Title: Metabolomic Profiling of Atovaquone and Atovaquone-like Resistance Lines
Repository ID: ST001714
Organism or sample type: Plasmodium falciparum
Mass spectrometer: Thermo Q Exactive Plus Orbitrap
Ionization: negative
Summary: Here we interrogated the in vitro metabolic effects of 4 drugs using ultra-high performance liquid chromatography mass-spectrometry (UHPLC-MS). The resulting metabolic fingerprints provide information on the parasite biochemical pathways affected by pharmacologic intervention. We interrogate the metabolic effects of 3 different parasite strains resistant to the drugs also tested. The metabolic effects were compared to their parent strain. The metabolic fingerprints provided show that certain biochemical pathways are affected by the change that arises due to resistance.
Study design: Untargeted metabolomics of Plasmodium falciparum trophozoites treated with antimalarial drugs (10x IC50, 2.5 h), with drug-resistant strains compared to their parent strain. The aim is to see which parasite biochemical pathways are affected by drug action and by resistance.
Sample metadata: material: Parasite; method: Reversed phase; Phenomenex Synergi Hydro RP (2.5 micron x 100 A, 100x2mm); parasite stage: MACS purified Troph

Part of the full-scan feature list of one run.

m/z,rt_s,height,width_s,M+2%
141.017,451,7.2e6,12,1
103.040,451,1.2e6,4,-
321.231,452,1.2e6,3,32
153.869,452,8.1e5,4,-
326.989,453,1.2e6,5,2
214.113,453,9.5e5,7,61
134.895,454,1.5e7,5,-
197.808,454,6.4e6,4,48
132.946,454,6.0e6,10,-
136.892,454,5.4e6,5,-
195.811,454,5.1e6,4,-
229.012,454,4.9e6,6,2
134.943,454,2.0e6,11,-
135.895,454,1.7e6,5,39
132.900,454,7.7e5,6,-
236.799,455,2.0e6,5,-
234.802,455,2.0e6,5,-
230.801,455,1.8e6,5,-
154.928,455,1.3e6,9,-
231.803,455,1.3e6,6,-
234.799,455,1.2e6,6,-
233.800,455,1.2e6,6,-
228.804,455,1.1e6,6,-
232.801,455,1.1e6,7,-
238.801,455,8.0e5,5,-
232.799,455,7.5e5,5,-
233.803,455,7.4e5,5,-
200.098,457,7.6e6,24,-
268.983,460,1.6e6,7,2
171.006,461,2.7e7,7,1
343.020,461,1.3e6,5,3
172.010,461,9.5e5,7,-
206.983,461,8.9e5,7,36
146.046,463,1.5e7,6,1
260.154,463,1.4e6,15,-
256.160,464,1.2e7,15,-
89.024,465,9.2e7,8,1
125.001,465,3.5e6,8,36
90.027,465,3.1e6,8,-
258.157,467,8.3e6,15,-
257.164,467,1.6e6,15,-
144.870,469,7.6e5,15,-
202.095,471,5.2e6,24,-
233.078,471,3.7e6,6,1
204.092,471,9.4e5,24,-
157.025,471,1.7e6,5,-
203.067,472,1.8e6,6,1
155.002,472,1.5e6,21,-
199.038,475,1.9e7,5,1
229.012,475,3.5e6,17,2
92.928,475,1.1e6,28,-
399.083,475,9.7e5,4,-
297.014,475,9.4e5,5,-
252.881,475,9.2e5,5,-
94.925,475,7.4e5,27,-
144.030,478,4.4e6,7,1
164.012,479,3.8e6,5,32
126.020,479,1.4e6,7,-
128.035,480,6.9e7,6,1
185.994,480,8.5e5,6,31
226.012,480,7.4e5,7,-
184.002,483,3.1e6,9,1
110.985,483,2.7e6,7,-
211.001,483,1.4e6,7,-
334.033,484,2.8e6,8,2
203.083,486,4.6e6,6,-
321.231,486,7.9e5,21,30
259.022,489,1.3e6,20,-
249.055,489,1.4e6,6,5
116.972,489,1.1e6,28,-
171.027,492,1.2e6,26,-
178.973,496,1.1e6,22,-
223.020,499,1.1e6,19,-
247.093,500,4.4e6,7,1
404.053,505,1.4e6,11,4
306.076,506,8.7e7,9,4
613.161,506,6.1e6,6,7
217.083,508,1.5e6,8,-
328.058,509,3.7e6,12,4
194.095,516,1.8e6,18,35
160.061,516,1.2e6,7,-
185.043,517,1.6e6,19,-
171.027,517,1.0e6,18,-
116.972,517,7.9e5,16,-
178.973,519,1.1e6,19,-
168.991,525,1.4e6,21,-
219.977,529,7.7e5,10,-
124.984,529,3.5e6,7,-
161.914,529,2.3e6,9,-
146.966,530,7.7e6,8,1
143.991,531,2.9e6,12,1
308.125,533,9.9e5,9,-
188.018,533,8.7e5,13,-
130.051,537,3.8e6,7,-
155.010,539,1.7e6,7,-
299.006,541,9.8e5,31,-
155.002,542,8.6e5,34,-
141.017,543,2.5e7,55,-
127.001,543,2.1e6,31,-
185.043,543,2.0e6,30,-
121.029,543,1.8e6,37,-
223.020,543,1.7e6,30,-
194.095,543,1.6e6,28,-
171.027,543,8.3e5,29,-
103.040,548,6.6e6,39,-
115.040,548,9.3e5,10,-
218.140,551,4.3e6,45,-
151.061,551,1.6e6,101,-
158.119,554,1.3e6,33,-
160.935,554,8.5e5,26,-
87.009,557,1.1e7,11,1
100.934,557,1.6e6,31,-
197.007,557,1.2e6,8,2
117.929,557,7.9e5,31,-
116.929,557,6.5e6,31,-
169.012,557,3.5e6,13,1
130.944,558,2.9e6,33,3
249.055,558,2.2e6,8,6
213.038,558,8.3e5,11,-
662.102,566,2.2e7,10,4
662.603,566,2.6e6,8,1
540.053,566,1.6e6,10,-
323.029,606,5.3e6,8,2
145.051,606,1.4e6,9,-
215.185,610,1.6e6,31,-
214.182,615,1.2e7,32,-
223.020,615,1.3e6,47,2
296.185,616,1.4e6,31,-
347.040,619,8.4e6,5,1
362.051,619,2.1e6,5,2
261.038,620,7.1e6,5,2
483.185,620,4.7e6,5,3
259.023,620,2.3e6,5,-
339.040,620,1.9e6,6,4
317.058,621,1.9e7,5,4
248.033,621,1.9e6,5,-
158.025,622,1.8e6,4,-
115.921,623,2.4e6,64,3
130.944,623,2.4e6,61,3
160.936,623,1.3e6,64,-
217.003,623,1.5e7,14,1
234.976,623,4.1e6,13,39
202.988,624,1.6e6,14,-
299.006,626,1.9e6,18,-
245.114,628,8.3e5,7,-
117.019,646,3.5e7,6,-
199.023,646,1.8e6,7,-
257.028,646,1.3e6,5,2
372.142,653,1.4e6,7,1
160.936,658,1.0e6,48,-
346.056,666,4.0e6,7,1
129.056,666,2.0e6,7,-
122.025,666,1.0e6,6,-
214.181,670,1.3e7,34,1
296.185,670,1.1e6,33,-
159.066,673,2.6e6,7,1
233.103,689,8.9e5,42,-
488.237,693,1.8e6,7,3
261.073,696,1.2e6,7,-
346.126,698,7.7e5,7,-
121.030,700,2.1e6,16,-
131.035,701,8.0e5,10,-
169.048,702,4.8e6,49,1
245.034,702,1.5e6,50,-
197.080,704,9.5e5,45,-
247.057,704,8.1e5,7,-
351.080,710,1.4e6,6,2
257.039,710,1.3e6,9,2
274.961,710,1.0e6,6,-
373.062,710,8.6e5,6,-
175.036,710,3.7e7,7,1
132.030,710,7.8e6,7,1
275.089,710,1.8e6,8,1
474.236,712,9.2e5,7,3
332.147,715,1.3e6,7,-
246.171,718,1.4e6,37,-
261.073,719,8.6e5,10,-
194.095,720,7.7e5,50,33
218.140,721,5.4e6,83,1
158.119,721,7.9e5,48,-
247.057,725,2.8e6,8,1
275.022,726,3.0e6,6,2
135.018,726,1.1e6,8,-
133.014,728,1.1e8,8,-
115.004,728,1.5e7,8,-
215.017,728,2.1e6,10,1
289.018,728,1.8e6,6,-
274.025,728,7.3e5,7,-
138.056,732,3.3e6,7,-
147.030,732,1.4e6,8,-
145.051,733,1.2e6,9,-
528.268,735,3.4e6,10,4
191.093,737,7.5e5,12,-
223.020,744,7.7e5,35,-
187.061,745,1.4e6,10,-
172.098,745,1.3e6,26,-
127.001,745,7.3e5,37,-
200.166,747,1.4e6,19,-
261.073,752,1.4e7,6,1
275.089,753,2.6e6,6,2
